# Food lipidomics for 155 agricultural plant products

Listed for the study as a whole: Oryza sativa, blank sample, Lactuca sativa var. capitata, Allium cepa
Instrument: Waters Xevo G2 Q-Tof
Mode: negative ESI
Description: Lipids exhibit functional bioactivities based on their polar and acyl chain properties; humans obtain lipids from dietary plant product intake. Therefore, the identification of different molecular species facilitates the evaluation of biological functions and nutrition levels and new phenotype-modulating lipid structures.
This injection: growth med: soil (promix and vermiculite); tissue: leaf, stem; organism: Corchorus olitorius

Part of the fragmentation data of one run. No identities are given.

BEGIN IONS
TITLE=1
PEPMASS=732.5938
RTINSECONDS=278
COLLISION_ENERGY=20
110.9838 45
558.3844 2
719.8422 4
732.5973 100
END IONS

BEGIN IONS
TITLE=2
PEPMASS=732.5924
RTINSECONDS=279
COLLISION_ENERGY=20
110.9874 26
117.9324 1
277.2251 1
337.3447 2
340.3428 1
582.5350 1
732.5922 100
END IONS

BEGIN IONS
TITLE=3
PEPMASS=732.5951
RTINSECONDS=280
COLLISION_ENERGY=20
110.9853 35
140.9334 1
156.0964 1
255.2236 1
365.2055 1
376.4492 1
393.2625 2
491.5367 1
517.6857 1
555.7459 1
702.5709 1
730.2675 1
732.5931 100
END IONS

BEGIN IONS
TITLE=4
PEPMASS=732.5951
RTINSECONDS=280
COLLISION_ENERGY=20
110.9854 26
111.9891 1
113.0679 1
113.1399 1
335.7820 1
392.2645 2
572.5782 2
576.4482 1
718.4984 1
718.6839 2
729.8616 1
732.5916 100
END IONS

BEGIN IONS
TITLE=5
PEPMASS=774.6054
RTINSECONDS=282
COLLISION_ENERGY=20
110.9858 55
111.0479 1
774.6079 100
END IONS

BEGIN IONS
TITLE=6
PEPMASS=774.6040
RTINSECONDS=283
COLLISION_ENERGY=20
110.9850 58
475.1908 2
772.2967 2
774.6038 100
END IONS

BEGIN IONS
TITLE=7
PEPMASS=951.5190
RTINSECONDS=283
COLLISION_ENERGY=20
497.1779 1
498.1766 3
539.1675 1
540.1658 18
541.1660 5
542.1693 3
550.1992 3
551.1773 2
551.2155 1
553.1654 3
554.1840 14
554.3218 1
555.1874 39
555.4484 2
556.1897 15
557.1974 8
569.2455 1
595.1845 1
609.1932 1
626.2098 5
627.2081 5
628.2151 3
629.2303 1
655.9888 1
905.5245 7
906.4502 1
906.5096 6
907.4935 6
908.4694 2
908.5797 1
935.0891 1
935.7548 1
951.5113 100
END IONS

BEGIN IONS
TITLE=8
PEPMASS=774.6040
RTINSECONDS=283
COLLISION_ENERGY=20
110.9851 50
761.9185 1
774.6047 100
END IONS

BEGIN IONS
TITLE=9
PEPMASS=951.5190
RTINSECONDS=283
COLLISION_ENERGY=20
482.1678 1
497.1903 2
540.1695 17
541.1699 8
542.1613 4
550.1974 3
551.1928 1
553.1865 2
554.1853 12
555.0898 1
555.1887 40
556.1914 16
557.1924 6
560.0620 1
567.1931 1
569.2058 1
570.2147 1
609.1911 1
626.2043 9
627.2098 8
628.2139 5
629.2209 2
905.5146 8
906.5179 7
907.5158 6
907.7764 1
951.5129 100
END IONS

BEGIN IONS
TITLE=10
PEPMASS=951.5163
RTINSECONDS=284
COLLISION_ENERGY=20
523.1567 1
540.1700 16
541.1722 7
542.1718 4
550.1911 2
551.1945 2
553.1730 2
553.2919 1
554.1794 14
555.1898 41
556.1926 21
557.1953 7
568.1885 1
569.2089 2
570.2019 1
626.2042 7
627.2094 8
628.2128 3
629.2280 2
905.5120 9
906.5175 9
907.5179 6
908.5189 2
951.5148 100
END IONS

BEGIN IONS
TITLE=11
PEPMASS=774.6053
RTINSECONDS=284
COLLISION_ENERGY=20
110.9858 42
774.6050 100
END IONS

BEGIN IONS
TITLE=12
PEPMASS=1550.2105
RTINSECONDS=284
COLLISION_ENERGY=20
774.6027 100
775.6068 33
776.6053 3
1550.2087 25
END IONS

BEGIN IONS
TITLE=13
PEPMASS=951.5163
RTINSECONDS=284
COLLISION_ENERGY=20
482.1647 1
540.1666 19
541.1694 9
542.1741 3
550.1869 2
551.1993 1
552.1970 1
553.1766 2
554.1867 11
555.1913 40
556.1941 18
557.1931 6
567.1850 1
568.1977 1
569.2114 2
596.1859 1
613.2086 1
626.2102 8
627.2100 8
628.2126 4
629.2182 1
905.5077 7
906.5084 7
907.5156 4
908.5337 1
951.5167 100
END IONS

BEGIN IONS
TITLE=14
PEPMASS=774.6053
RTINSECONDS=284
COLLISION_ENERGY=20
110.9860 43
390.2395 1
774.6046 100
END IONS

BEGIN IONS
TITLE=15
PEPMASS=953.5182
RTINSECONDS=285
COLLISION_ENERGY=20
481.1433 1
496.1730 1
498.1890 1
522.1743 1
540.1658 16
541.1685 17
542.1680 10
543.1718 2
550.1859 1
551.1831 2
552.1979 2
553.1578 1
553.1810 3
554.1793 15
555.1885 43
556.1887 39
557.1933 20
558.1911 6
568.1932 2
569.2083 3
570.2040 1
596.1918 2
597.1930 1
626.2050 7
627.2144 12
628.2023 7
629.2166 7
630.2183 1
905.5046 7
906.5078 9
907.5190 8
908.5087 4
909.5186 1
951.5170 51
953.5195 100
END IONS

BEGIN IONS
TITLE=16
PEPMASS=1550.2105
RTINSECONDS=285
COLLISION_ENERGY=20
774.6049 100
775.6025 34
1550.2130 20
END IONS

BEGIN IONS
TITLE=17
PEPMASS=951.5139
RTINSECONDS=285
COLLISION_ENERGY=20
495.1685 1
497.1846 1
540.1672 17
541.1719 10
542.1735 3
550.1835 1
551.1925 2
552.2032 1
553.1763 3
554.1841 12
555.1901 42
556.1942 20
557.1924 7
567.1969 1
568.1928 2
569.2057 2
596.1843 1
626.2063 8
627.2051 7
628.2154 4
629.2183 1
905.5126 8
906.5134 8
907.5123 6
908.5188 1
951.5157 100
END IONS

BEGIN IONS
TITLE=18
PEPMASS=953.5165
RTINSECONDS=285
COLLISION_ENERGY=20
211.9403 1
482.1529 2
483.1519 1
540.1683 17
541.1699 16
542.1707 9
543.1738 2
551.1891 2
552.1946 2
553.1772 5
554.1853 13
555.1917 43
556.1924 39
557.1924 20
558.2040 5
559.2010 1
568.1981 2
569.1976 3
570.2036 3
571.2053 2
595.1998 2
596.1802 1
610.2097 1
626.2028 5
627.2046 10
628.2128 12
629.1952 7
629.2386 2
630.2145 2
905.5110 3
906.5125 11
907.5143 7
908.5216 5
909.5226 2
951.5178 50
953.5186 100
END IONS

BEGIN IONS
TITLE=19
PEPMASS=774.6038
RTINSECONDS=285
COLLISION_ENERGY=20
110.9862 38
390.2480 1
774.6036 100
END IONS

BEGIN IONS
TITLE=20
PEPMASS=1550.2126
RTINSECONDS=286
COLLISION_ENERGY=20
774.6042 100
775.6057 30
1550.2135 19
END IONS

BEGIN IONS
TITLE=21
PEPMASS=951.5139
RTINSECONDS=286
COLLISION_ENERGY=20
482.1606 1
497.1809 2
540.1685 19
541.1697 8
542.1642 3
550.1848 1
551.1942 2
552.2014 1
553.1815 3
554.1832 12
555.1905 38
556.1908 18
557.1904 7
567.1959 1
568.1848 1
569.2054 3
596.1885 1
626.2035 7
627.2095 8
628.2137 6
629.2150 1
905.5081 9
906.5071 7
907.5123 5
908.5198 1
951.5132 100
END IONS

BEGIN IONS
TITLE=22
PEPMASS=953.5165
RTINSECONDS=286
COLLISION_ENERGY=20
481.1570 1
482.1606 1
495.1699 1
496.1799 1
497.1890 2
498.1864 1
540.1663 18
541.1685 21
542.1668 10
543.1622 3
550.1996 2
551.1880 3
552.2073 2
553.1851 5
554.1813 11
555.1902 46
555.4130 1
556.1918 42
557.1906 25
558.1929 5
568.1963 2
569.1997 3
570.2036 3
626.2003 9
627.2086 12
628.2126 9
629.2092 4
630.2060 2
718.5217 1
905.5000 7
906.5149 13
907.5211 11
908.5155 5
909.5372 2
951.5148 48
953.5174 100
END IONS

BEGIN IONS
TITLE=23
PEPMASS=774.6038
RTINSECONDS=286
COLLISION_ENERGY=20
110.9856 44
774.6049 100
END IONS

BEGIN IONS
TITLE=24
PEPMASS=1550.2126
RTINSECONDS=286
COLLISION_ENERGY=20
774.6016 100
775.6101 26
1550.2045 21
END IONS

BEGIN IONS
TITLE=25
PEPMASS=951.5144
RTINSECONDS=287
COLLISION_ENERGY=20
540.1689 19
541.1697 8
542.1701 3
550.1877 1
551.1954 1
553.1805 3
554.1792 14
555.1895 42
556.1923 23
557.1895 8
567.1949 1
568.2025 1
569.1989 2
570.2147 2
596.1964 1
609.2006 1
626.2028 8
627.2104 8
628.2096 6
629.2220 2
905.5113 10
906.5089 8
907.5120 4
907.5657 1
908.5432 1
951.5143 100
END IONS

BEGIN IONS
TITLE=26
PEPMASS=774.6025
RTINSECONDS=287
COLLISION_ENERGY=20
110.9858 44
774.6036 100
END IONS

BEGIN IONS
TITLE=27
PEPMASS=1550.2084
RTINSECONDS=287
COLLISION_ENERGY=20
774.6042 100
775.6088 31
1550.2010 20
END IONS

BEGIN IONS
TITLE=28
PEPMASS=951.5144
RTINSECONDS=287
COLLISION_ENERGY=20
540.1677 15
541.1720 8
542.1678 3
550.1868 1
551.1989 1
552.1908 1
553.1766 2
554.1855 10
555.1919 40
556.1909 15
557.1938 7
568.1862 1
569.2060 2
594.1706 1
626.2068 7
627.2136 8
628.2111 5
629.2137 1
905.5079 7
906.5199 7
907.5158 5
908.5277 1
951.5150 100
END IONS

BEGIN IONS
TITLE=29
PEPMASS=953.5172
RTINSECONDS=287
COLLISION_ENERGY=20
481.1546 2
496.1793 1
540.1699 18
540.2368 1
541.1707 18
542.1700 10
542.2167 1
543.1686 3
551.1852 2
552.1975 2
553.1805 3
554.1862 14
555.1888 38
556.1948 38
557.1940 16
557.3218 1
558.1907 8
567.1943 1
568.2010 2
569.1990 3
570.2145 2
571.2103 1
596.1840 1
626.1968 7
627.2108 13
628.2095 8
629.2256 4
630.2198 1
905.5204 5
906.5048 8
907.5143 7
908.5156 4
909.5339 2
951.5171 44
953.5194 100
END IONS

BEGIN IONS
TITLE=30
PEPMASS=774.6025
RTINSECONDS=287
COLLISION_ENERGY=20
110.9863 50
111.0694 1
774.6051 100
END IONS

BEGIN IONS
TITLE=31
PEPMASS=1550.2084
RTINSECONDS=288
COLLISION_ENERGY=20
774.6056 100
775.6088 37
1550.2168 21
END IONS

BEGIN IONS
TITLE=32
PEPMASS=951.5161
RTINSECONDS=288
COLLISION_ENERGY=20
482.1564 1
495.1622 1
497.1912 1
540.1677 17
541.1696 7
542.1715 4
550.1899 1
552.1918 1
553.1551 1
553.1909 1
554.1827 15
555.1877 43
556.1926 20
557.1902 6
558.0662 1
568.1968 1
569.1969 2
570.2070 1
579.1306 1
626.2027 9
627.2067 8
628.2118 5
629.2193 2
905.5084 8
906.5159 6
907.5068 5
909.5394 2
951.5142 100
END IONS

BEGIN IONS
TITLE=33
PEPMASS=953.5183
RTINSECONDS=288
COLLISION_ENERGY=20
481.1576 1
482.1558 2
496.1694 2
497.1888 2
540.1663 15
541.1701 20
542.1723 9
543.1673 3
551.1885 2
552.1958 2
553.1933 2
554.1820 13
555.1884 40
556.1960 38
557.1896 21
558.1951 5
569.2054 3
570.2157 1
595.1442 2
626.2034 5
627.2085 9
628.2146 9
629.2156 6
630.1866 2
905.5034 5
906.5059 12
907.5114 10
908.5202 5
940.0093 2
951.5157 55
953.5167 100
END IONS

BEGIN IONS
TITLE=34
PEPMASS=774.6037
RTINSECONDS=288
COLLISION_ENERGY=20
110.9864 40
244.7485 1
390.2327 1
774.6036 100
END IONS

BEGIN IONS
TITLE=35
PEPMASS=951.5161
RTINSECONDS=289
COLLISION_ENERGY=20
482.1550 1
497.1800 2
540.1707 15
541.1733 6
542.1732 4
550.1909 1
551.2087 1
553.1741 2
554.1895 10
555.1931 35
556.1964 15
557.1900 6
567.1870 1
568.1699 1
569.2004 1
570.2167 1
613.2199 1
626.2095 7
627.2083 7
628.2172 4
629.2264 2
630.2320 1
905.5089 9
906.5118 5
907.5183 4
908.5299 3
909.5350 1
951.5204 100
END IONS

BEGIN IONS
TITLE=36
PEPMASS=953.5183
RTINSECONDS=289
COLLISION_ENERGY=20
482.1640 1
497.1755 2
498.1880 2
540.1673 18
541.1685 13
542.1776 11
543.1767 1
550.1953 2
551.2014 2
552.1965 3
553.1578 1
553.1918 2
554.1883 19
555.1926 44
556.1976 36
557.1956 23
558.1948 5
569.2146 1
570.2098 1
571.1984 2
571.2300 2
626.2181 6
627.2128 13
628.2086 11
629.2226 4
630.2173 3
905.5056 6
906.5186 10
907.5270 7
908.5180 3
909.5200 2
936.8826 2
951.5214 62
953.5211 100
END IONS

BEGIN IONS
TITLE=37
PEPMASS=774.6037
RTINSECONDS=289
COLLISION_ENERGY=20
110.9854 43
774.6027 100
END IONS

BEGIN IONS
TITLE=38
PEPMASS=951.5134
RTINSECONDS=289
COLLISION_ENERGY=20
496.1825 1
497.1843 1
540.1674 16
540.4434 1
541.1707 10
542.1735 1
550.1891 1
551.1904 2
552.2017 2
553.1867 3
554.1824 9
555.1902 38
556.1914 15
557.1923 8
567.1733 1
567.2070 1
569.1818 1
569.2105 1
570.2246 1
571.2130 1
595.1833 1
596.1165 1
626.2031 9
627.2157 11
628.2053 7
905.5142 7
906.5067 6
907.5253 6
908.5259 2
908.6909 1
951.5152 100
END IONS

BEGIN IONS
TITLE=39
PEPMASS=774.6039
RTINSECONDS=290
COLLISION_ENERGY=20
110.9850 28
111.0467 1
112.9852 1
112.9939 1
383.3469 1
424.3861 1
552.2234 1
605.2272 1
774.6025 100
END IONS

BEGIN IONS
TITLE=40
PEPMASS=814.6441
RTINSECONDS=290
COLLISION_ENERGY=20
101.0251 14
113.0221 10
114.0265 2
119.0326 15
143.0323 5
143.0393 2
161.0454 1
179.0559 11
309.3195 10
310.3123 2
311.3026 2
337.3061 2
355.3275 5
356.3238 2
380.3564 2
392.3747 1
398.3655 2
410.3671 64
411.3741 16
634.5851 4
652.5954 8
653.5956 3
728.5316 1
814.6423 100
END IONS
